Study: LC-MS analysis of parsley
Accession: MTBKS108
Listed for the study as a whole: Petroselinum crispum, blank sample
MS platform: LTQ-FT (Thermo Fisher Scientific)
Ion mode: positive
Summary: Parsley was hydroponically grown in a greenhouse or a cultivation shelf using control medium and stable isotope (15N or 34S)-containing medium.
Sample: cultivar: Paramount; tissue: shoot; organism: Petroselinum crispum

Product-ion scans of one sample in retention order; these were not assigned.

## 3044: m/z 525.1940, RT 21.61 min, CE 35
164.942(27%)
165.944(3%)
183.091(100%)
184.131(98%)
322.127(16%)
345.966(11%)
347.979(10%)
350.258(9%)
373.069(4%)
390.896(8%)
427.944(16%)
440.199(4%)
467.216(9%)
490.077(4%)
508.102(13%)

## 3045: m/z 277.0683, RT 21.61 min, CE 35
147.049(2%)
149.198(3%)
161.169(3%)
230.980(9%)
235.155(100%)
248.986(3%)
259.083(27%)

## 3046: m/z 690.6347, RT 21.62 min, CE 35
293.039(24%)
333.144(17%)
511.231(18%)
647.264(39%)
672.316(100%)
673.153(22%)

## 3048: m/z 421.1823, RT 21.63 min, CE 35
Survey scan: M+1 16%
136.989(8%)
165.048(11%)
183.059(100%)

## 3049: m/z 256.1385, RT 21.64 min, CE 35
129.992(5%)
238.302(18%)
238.968(100%)

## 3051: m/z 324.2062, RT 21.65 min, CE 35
212.022(3%)
268.165(100%)

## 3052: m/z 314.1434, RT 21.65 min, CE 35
116.897(11%)
135.096(100%)
162.830(4%)
180.021(7%)
183.039(9%)
189.088(4%)
211.154(3%)
243.225(4%)
261.034(7%)
269.322(9%)
271.139(24%)
272.115(5%)
272.921(7%)
278.718(70%)
295.302(29%)
297.107(51%)
298.958(5%)
300.158(14%)

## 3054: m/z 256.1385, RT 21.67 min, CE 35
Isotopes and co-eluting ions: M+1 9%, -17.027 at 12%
238.243(14%)
238.915(100%)

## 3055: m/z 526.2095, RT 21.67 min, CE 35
183.067(84%)
183.917(100%)
283.859(10%)
334.074(10%)
364.178(6%)
384.064(17%)
402.178(5%)
420.393(3%)
428.002(11%)
454.382(15%)
464.168(20%)
481.733(7%)
508.246(17%)
509.047(18%)

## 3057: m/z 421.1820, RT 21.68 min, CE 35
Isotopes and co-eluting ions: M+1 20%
137.024(4%)
138.009(7%)
165.138(9%)
166.073(10%)
182.993(96%)
184.019(100%)
260.121(9%)
291.987(4%)
346.144(8%)
404.297(4%)

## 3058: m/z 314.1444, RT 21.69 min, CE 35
99.017(6%)
116.877(11%)
134.949(100%)
180.107(3%)
183.032(13%)
184.093(7%)
238.079(4%)
248.917(4%)
250.882(5%)
268.993(9%)
269.993(3%)
271.228(20%)
273.026(8%)
279.108(59%)
286.211(18%)
295.949(47%)
299.246(18%)
300.207(20%)

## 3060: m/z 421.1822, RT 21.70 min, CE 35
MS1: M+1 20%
137.056(9%)
138.061(8%)
148.085(5%)
164.969(11%)
166.047(20%)
171.131(4%)
183.012(96%)
184.001(100%)
236.962(2%)
260.057(5%)
292.236(4%)
301.984(2%)
334.105(3%)
346.048(12%)
375.989(3%)
391.800(2%)
403.806(3%)

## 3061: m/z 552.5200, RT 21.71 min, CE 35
182.098(7%)
313.306(18%)
355.097(20%)
390.311(21%)
391.236(15%)
422.134(31%)
423.017(15%)
431.122(24%)
436.002(16%)
473.209(10%)
499.183(20%)
517.051(9%)
533.739(100%)
534.825(31%)
535.477(16%)

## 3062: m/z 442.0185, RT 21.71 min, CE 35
133.127(8%)
165.107(9%)
214.136(9%)
245.158(10%)
247.183(33%)
251.772(10%)
262.226(17%)
263.880(8%)
322.008(11%)
323.308(35%)
329.033(9%)
352.346(8%)
355.875(12%)
370.144(12%)
381.368(10%)
396.258(15%)
422.846(67%)
423.830(100%)

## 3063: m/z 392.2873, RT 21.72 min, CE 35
148.993(100%)
149.977(64%)
166.979(32%)
167.842(9%)
260.064(7%)
260.878(7%)
278.193(6%)
279.198(9%)
279.910(20%)
284.121(7%)
289.937(6%)
292.057(6%)
300.261(8%)
329.983(8%)
333.229(4%)
345.937(13%)
356.297(4%)
374.011(29%)

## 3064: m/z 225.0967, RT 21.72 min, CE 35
86.992(5%)
118.989(7%)
120.962(4%)
160.984(5%)
179.089(2%)
189.008(3%)
206.929(100%)
209.057(4%)

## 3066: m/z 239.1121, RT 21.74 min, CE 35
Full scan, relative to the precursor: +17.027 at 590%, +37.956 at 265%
87.091(5%)
88.951(7%)
118.873(9%)
133.076(21%)
143.037(9%)
145.139(10%)
163.028(34%)
171.016(6%)
177.148(7%)
179.067(8%)
193.103(84%)
194.950(6%)
197.195(9%)
197.958(5%)
201.196(5%)
203.032(26%)
211.136(23%)
220.982(100%)

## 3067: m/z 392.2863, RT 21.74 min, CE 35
148.955(100%)
149.967(65%)
166.878(39%)
168.002(17%)
211.140(5%)
260.245(16%)
261.199(17%)
278.869(40%)
279.975(47%)
293.233(4%)
302.060(5%)
331.194(4%)
337.181(8%)
346.106(10%)
347.290(6%)
361.916(14%)
374.025(20%)
377.157(4%)

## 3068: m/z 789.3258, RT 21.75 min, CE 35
457.218(23%)
539.335(100%)
545.264(26%)
727.173(31%)
742.977(21%)

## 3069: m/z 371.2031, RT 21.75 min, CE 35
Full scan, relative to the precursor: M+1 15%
124.069(36%)
133.109(87%)
133.938(100%)
210.142(12%)
240.729(5%)
241.936(8%)
259.954(5%)
276.007(17%)
280.897(9%)
309.187(33%)
325.689(18%)
326.916(25%)
330.791(9%)
342.327(25%)
343.800(7%)
354.013(39%)
355.315(13%)
356.021(23%)

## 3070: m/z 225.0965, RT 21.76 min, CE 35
87.046(5%)
118.963(5%)
120.961(4%)
138.948(2%)
160.942(3%)
189.051(3%)
206.997(100%)
208.979(4%)

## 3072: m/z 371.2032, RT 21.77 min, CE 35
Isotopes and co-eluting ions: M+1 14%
133.045(100%)
325.277(2%)
353.023(2%)

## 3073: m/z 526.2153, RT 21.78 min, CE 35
165.071(38%)
166.120(4%)
182.991(100%)
184.084(72%)
197.104(10%)
301.931(9%)
303.694(6%)
306.136(3%)
345.832(8%)
392.194(9%)
435.436(3%)
478.705(7%)
480.031(8%)
484.200(6%)
496.983(13%)
507.926(24%)

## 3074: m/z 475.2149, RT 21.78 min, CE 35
144.958(5%)
180.940(6%)
247.238(14%)
275.001(14%)
288.864(13%)
293.148(10%)
294.763(29%)
297.098(5%)
313.020(26%)
327.045(5%)
376.949(11%)
379.212(6%)
389.000(8%)
398.925(31%)
439.335(15%)
444.918(6%)
447.181(10%)
457.146(100%)

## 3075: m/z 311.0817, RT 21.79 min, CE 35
133.119(2%)
144.914(2%)
162.935(25%)
167.044(5%)
171.098(19%)
180.958(100%)
189.048(23%)
234.980(16%)
247.055(2%)
265.037(2%)
283.071(3%)
293.029(27%)

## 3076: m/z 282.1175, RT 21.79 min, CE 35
150.036(6%)
173.874(26%)
199.928(100%)
206.034(7%)
218.002(9%)
222.254(8%)
223.176(11%)
227.269(5%)
236.038(25%)
237.178(10%)
239.038(5%)
245.979(12%)
246.930(18%)
254.159(11%)
264.164(21%)
265.064(19%)
266.053(34%)
266.963(13%)

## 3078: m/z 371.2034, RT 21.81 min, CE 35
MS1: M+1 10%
132.938(100%)
265.143(3%)
353.051(4%)
355.227(5%)

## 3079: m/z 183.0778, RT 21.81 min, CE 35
128.915(3%)
137.053(18%)
141.858(3%)
147.059(16%)
164.923(100%)

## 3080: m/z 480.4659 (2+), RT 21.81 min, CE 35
136.360(15%)
183.062(100%)
183.920(57%)
219.349(11%)
269.737(20%)
273.976(14%)
300.360(10%)
319.311(29%)
338.878(12%)
345.850(10%)
349.196(20%)
359.215(14%)
404.113(29%)
419.741(20%)
420.818(19%)
434.507(13%)
461.941(23%)
463.107(69%)

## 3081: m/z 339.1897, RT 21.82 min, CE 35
130.970(3%)
133.083(17%)
177.089(6%)
189.153(14%)
207.086(46%)
208.243(3%)
235.116(3%)
239.021(4%)
279.077(6%)
283.086(3%)
291.060(2%)
293.049(100%)
295.108(4%)
303.085(6%)
311.159(3%)
321.076(33%)
321.892(4%)
324.068(3%)

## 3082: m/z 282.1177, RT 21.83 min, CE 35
120.850(9%)
123.122(11%)
137.112(13%)
155.931(9%)
169.997(9%)
173.902(40%)
192.024(24%)
200.066(100%)
211.804(9%)
217.758(9%)
235.927(61%)
237.176(9%)
238.037(10%)
254.195(18%)
264.277(80%)
264.978(48%)
266.129(73%)
267.087(14%)

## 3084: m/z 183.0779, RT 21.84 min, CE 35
128.991(3%)
136.974(18%)
141.950(3%)
146.961(16%)
165.001(100%)

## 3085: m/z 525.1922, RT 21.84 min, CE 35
164.865(24%)
166.061(16%)
183.154(75%)
184.131(100%)
249.981(12%)
333.923(8%)
352.214(8%)
392.144(10%)
393.848(9%)
396.183(6%)
422.219(18%)
428.119(10%)
432.060(10%)
463.333(7%)
466.733(6%)
480.729(25%)
496.056(10%)
507.950(16%)

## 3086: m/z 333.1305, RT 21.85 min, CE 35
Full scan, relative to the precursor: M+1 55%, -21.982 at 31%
152.943(6%)
170.989(8%)
315.077(100%)

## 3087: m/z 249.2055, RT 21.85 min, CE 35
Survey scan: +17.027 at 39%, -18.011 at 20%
100.987(8%)
114.847(27%)
116.954(13%)
123.049(6%)
135.016(4%)
172.954(100%)
174.996(5%)
188.866(3%)
191.010(3%)
193.119(4%)
202.989(5%)
207.005(3%)
213.029(2%)
221.041(4%)
231.029(39%)

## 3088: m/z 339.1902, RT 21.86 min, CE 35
133.037(31%)
134.987(3%)
159.134(3%)
177.130(13%)
189.166(15%)
196.009(2%)
207.047(61%)
241.140(2%)
280.963(4%)
283.199(4%)
284.159(2%)
293.040(100%)
295.184(2%)
296.973(4%)
303.041(5%)
311.185(10%)
312.259(4%)
321.278(29%)

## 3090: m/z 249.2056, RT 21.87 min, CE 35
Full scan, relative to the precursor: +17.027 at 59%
100.908(5%)
114.863(25%)
116.933(12%)
122.899(7%)
132.998(3%)
134.879(4%)
160.846(2%)
172.947(100%)
175.000(6%)
188.897(3%)
193.063(3%)
203.001(4%)
213.212(3%)
221.126(4%)
231.043(37%)

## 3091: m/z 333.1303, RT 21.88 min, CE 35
137.021(2%)
153.075(7%)
171.113(9%)
315.203(100%)

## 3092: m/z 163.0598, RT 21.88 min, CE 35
102.990(22%)
107.055(7%)
117.007(29%)
120.932(100%)
127.002(3%)
134.858(6%)
144.965(83%)

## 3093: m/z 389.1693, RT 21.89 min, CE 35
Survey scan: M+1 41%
143.016(12%)
146.985(21%)
149.194(15%)
165.175(10%)
169.119(7%)
183.102(28%)
189.104(79%)
206.991(100%)
209.215(10%)
249.083(12%)
277.128(6%)
285.354(9%)
296.908(15%)
345.117(9%)
357.288(7%)
361.019(8%)
366.830(9%)
371.060(67%)

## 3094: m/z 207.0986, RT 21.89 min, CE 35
88.928(11%)
126.977(2%)
129.050(6%)
133.006(28%)
144.993(17%)
146.915(8%)
151.068(52%)
161.023(8%)
163.024(3%)
165.048(2%)
170.996(6%)
176.139(4%)
177.138(2%)
179.044(5%)
189.018(100%)
191.096(2%)

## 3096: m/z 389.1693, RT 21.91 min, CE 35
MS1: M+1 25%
147.022(10%)
163.175(7%)
166.991(13%)
182.998(16%)
189.050(62%)
197.177(16%)
203.212(9%)
207.057(100%)
227.148(8%)
254.935(6%)
274.946(7%)
291.800(8%)
296.937(9%)
326.224(15%)
329.916(7%)
338.844(12%)
345.684(9%)
371.202(59%)

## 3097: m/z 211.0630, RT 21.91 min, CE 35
86.976(2%)
104.866(10%)
120.871(4%)
122.976(4%)
138.864(5%)
147.036(3%)
192.957(100%)
193.942(2%)

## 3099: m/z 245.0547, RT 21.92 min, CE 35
131.085(8%)
133.016(7%)
137.062(7%)
145.136(15%)
155.167(9%)
171.093(6%)
181.078(5%)
182.957(12%)
185.030(15%)
187.162(8%)
189.212(12%)
198.161(10%)
199.147(45%)
201.073(6%)
203.051(11%)
208.995(17%)
214.892(8%)
226.970(100%)

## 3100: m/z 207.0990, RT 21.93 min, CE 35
88.970(11%)
90.938(2%)
126.878(3%)
128.997(6%)
132.970(25%)
145.027(14%)
146.873(3%)
151.059(44%)
161.032(8%)
171.038(5%)
175.070(3%)
176.082(3%)
179.103(5%)
189.025(100%)

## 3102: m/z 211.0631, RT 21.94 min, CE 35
86.943(2%)
104.953(11%)
120.847(5%)
122.973(3%)
138.847(5%)
147.066(3%)
193.003(100%)

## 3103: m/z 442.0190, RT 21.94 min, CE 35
147.137(17%)
217.026(22%)
244.925(23%)
259.992(15%)
271.936(15%)
283.209(18%)
301.261(20%)
306.367(24%)
315.321(15%)
368.012(16%)
369.802(21%)
379.015(21%)
388.813(16%)
396.071(23%)
398.158(56%)
409.661(14%)
413.205(17%)
424.018(100%)

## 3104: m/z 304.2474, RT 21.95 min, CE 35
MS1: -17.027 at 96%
110.936(3%)
164.092(3%)
178.117(6%)
199.049(5%)
203.253(4%)
205.854(2%)
231.891(3%)
239.211(5%)
242.132(5%)
244.186(3%)
245.099(3%)
258.779(5%)
262.854(25%)
275.780(8%)
286.083(54%)
286.875(100%)
290.278(3%)
294.962(13%)

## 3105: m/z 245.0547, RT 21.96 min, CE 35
85.043(7%)
129.111(5%)
133.027(5%)
171.198(7%)
181.095(5%)
183.018(9%)
185.110(10%)
189.073(16%)
198.088(22%)
199.119(36%)
200.999(10%)
202.987(13%)
204.035(6%)
209.092(10%)
215.019(17%)
217.111(19%)
226.075(11%)
227.088(100%)

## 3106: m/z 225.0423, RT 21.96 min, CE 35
87.055(4%)
118.907(7%)
120.920(4%)
136.879(2%)
138.913(2%)
160.997(4%)
179.100(2%)
188.853(2%)
206.957(100%)
209.012(5%)

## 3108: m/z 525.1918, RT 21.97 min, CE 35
165.015(15%)
183.011(100%)
333.168(3%)
344.989(8%)
377.089(3%)
395.107(3%)
433.316(3%)
463.247(3%)
478.968(5%)
507.198(3%)

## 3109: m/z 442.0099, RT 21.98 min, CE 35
192.204(12%)
255.032(15%)
297.286(11%)
311.790(11%)
315.218(30%)
321.977(9%)
347.183(18%)
353.696(8%)
368.068(8%)
370.025(25%)
383.036(7%)
396.153(46%)
397.930(23%)
401.044(10%)
406.142(14%)
407.257(9%)
423.053(13%)
424.116(100%)

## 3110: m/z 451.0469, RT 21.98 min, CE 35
183.070(17%)
261.040(20%)
270.907(18%)
289.215(64%)
305.924(11%)
317.134(17%)
319.097(28%)
321.102(37%)
329.259(16%)
333.223(14%)
347.370(17%)
358.951(25%)
360.931(15%)
377.282(12%)
390.972(74%)
421.400(14%)
423.337(12%)
433.164(100%)

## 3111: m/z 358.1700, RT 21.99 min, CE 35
106.006(28%)
196.078(28%)
198.898(7%)
223.881(7%)
226.132(10%)
254.049(7%)
258.726(14%)
261.313(16%)
286.235(9%)
294.041(14%)
294.999(45%)
298.218(8%)
312.354(18%)
313.013(6%)
314.246(22%)
317.118(11%)
323.107(22%)
339.832(100%)

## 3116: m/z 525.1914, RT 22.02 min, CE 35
165.019(23%)
183.048(100%)
286.868(4%)
321.377(3%)
395.106(4%)
464.954(3%)
466.102(3%)
489.212(2%)
507.172(6%)

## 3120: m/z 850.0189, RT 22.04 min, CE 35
455.466(47%)
579.956(84%)
660.271(100%)
667.915(48%)

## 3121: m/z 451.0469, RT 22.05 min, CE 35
137.821(5%)
157.073(5%)
165.181(6%)
183.021(85%)
245.016(8%)
257.249(5%)
259.271(10%)
289.043(15%)
301.062(14%)
321.218(12%)
346.996(8%)
359.138(15%)
361.186(9%)
391.104(84%)
405.130(4%)
413.409(6%)
415.171(10%)
433.195(100%)

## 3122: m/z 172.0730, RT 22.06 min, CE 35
59.929(7%)
87.989(3%)
99.950(4%)
102.018(8%)
126.034(14%)
129.112(6%)
130.016(12%)
130.879(31%)
135.990(2%)
139.981(12%)
144.008(9%)
154.048(100%)
155.047(3%)
158.106(8%)

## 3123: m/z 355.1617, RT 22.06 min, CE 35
149.026(36%)
156.936(12%)
193.060(24%)
207.037(26%)
263.226(13%)
269.273(11%)
279.299(35%)
284.979(14%)
295.063(35%)
309.339(15%)
310.370(23%)
313.263(100%)
314.280(73%)
324.738(11%)
327.345(40%)
331.278(39%)
332.089(8%)
337.120(100%)

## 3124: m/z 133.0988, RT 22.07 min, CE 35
86.943(100%)

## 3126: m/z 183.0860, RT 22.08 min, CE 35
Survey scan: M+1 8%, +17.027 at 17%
128.932(5%)
136.977(16%)
141.986(4%)
146.961(22%)
164.925(100%)

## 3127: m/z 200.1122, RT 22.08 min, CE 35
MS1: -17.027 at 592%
72.029(10%)
82.932(8%)
84.105(7%)
93.965(8%)
97.949(5%)
99.994(7%)
109.130(8%)
112.075(18%)
122.093(6%)
133.908(9%)
137.946(9%)
154.043(6%)
156.042(14%)
158.932(66%)
164.041(7%)
172.074(13%)
182.037(65%)
182.921(100%)

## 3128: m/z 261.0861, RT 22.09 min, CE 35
131.026(100%)
146.978(2%)
171.004(3%)
215.105(5%)
219.864(4%)
243.070(15%)

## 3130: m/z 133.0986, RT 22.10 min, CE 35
86.947(100%)

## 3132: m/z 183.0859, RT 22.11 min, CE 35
129.029(4%)
136.950(16%)
142.039(4%)
146.992(23%)
164.945(100%)

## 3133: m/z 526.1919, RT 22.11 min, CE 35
165.839(36%)
183.204(100%)
184.166(60%)
227.255(16%)
244.014(11%)
302.829(7%)
306.918(7%)
344.967(11%)
364.101(10%)
392.138(5%)
394.049(5%)
428.434(8%)
430.132(13%)
433.347(10%)
439.809(6%)
467.060(13%)
508.136(39%)

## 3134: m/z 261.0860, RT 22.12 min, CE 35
130.942(100%)
171.095(3%)
215.095(6%)
220.010(2%)
243.103(11%)

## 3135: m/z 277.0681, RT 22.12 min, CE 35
146.875(3%)
159.090(3%)
163.207(2%)
219.061(3%)
231.060(15%)
232.136(3%)
235.100(100%)
249.166(8%)
258.099(3%)
259.053(21%)

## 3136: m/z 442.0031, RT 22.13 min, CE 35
191.115(9%)
216.147(12%)
248.839(11%)
252.963(16%)
275.775(24%)
278.994(13%)
312.063(37%)
315.155(11%)
332.895(20%)
333.792(10%)
370.350(21%)
392.952(11%)
396.154(26%)
423.211(27%)
424.013(100%)

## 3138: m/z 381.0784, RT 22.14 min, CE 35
179.228(4%)
200.879(23%)
207.110(6%)
217.228(4%)
219.108(33%)
249.025(25%)
250.886(25%)
257.095(7%)
291.078(13%)
304.101(5%)
321.048(13%)
334.654(33%)
335.255(23%)
337.228(22%)
343.937(4%)
345.136(14%)
352.940(5%)
363.096(100%)

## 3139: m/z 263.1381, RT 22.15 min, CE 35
85.080(5%)
131.013(29%)
132.058(5%)
133.077(34%)
149.068(5%)
164.981(4%)
172.162(4%)
172.787(4%)
174.922(8%)
176.974(4%)
183.130(4%)
203.181(8%)
216.999(100%)
220.973(6%)
227.130(4%)
234.280(4%)
235.194(12%)
245.080(99%)

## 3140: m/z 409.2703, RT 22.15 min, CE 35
226.783(16%)
229.233(14%)
247.221(23%)
259.131(45%)
261.158(20%)
267.236(18%)
280.268(19%)
303.211(14%)
319.030(16%)
323.256(20%)
333.064(16%)
349.031(26%)
362.976(41%)
365.358(23%)
368.387(15%)
378.743(15%)
391.013(100%)
393.307(31%)

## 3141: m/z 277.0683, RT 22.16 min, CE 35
121.118(2%)
146.959(3%)
151.098(2%)
153.051(3%)
161.063(2%)
177.074(3%)
204.895(4%)
213.071(5%)
215.059(4%)
217.106(3%)
221.018(2%)
231.009(16%)
233.288(3%)
235.120(100%)
248.980(5%)
259.115(27%)

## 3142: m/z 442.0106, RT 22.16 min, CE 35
132.823(10%)
220.048(11%)
261.046(12%)
322.129(19%)
325.773(11%)
347.279(19%)
353.726(13%)
356.023(13%)
367.940(21%)
370.068(100%)
395.968(24%)
398.037(62%)
399.982(21%)
401.399(15%)
405.345(14%)
406.128(23%)
424.043(72%)
432.727(24%)
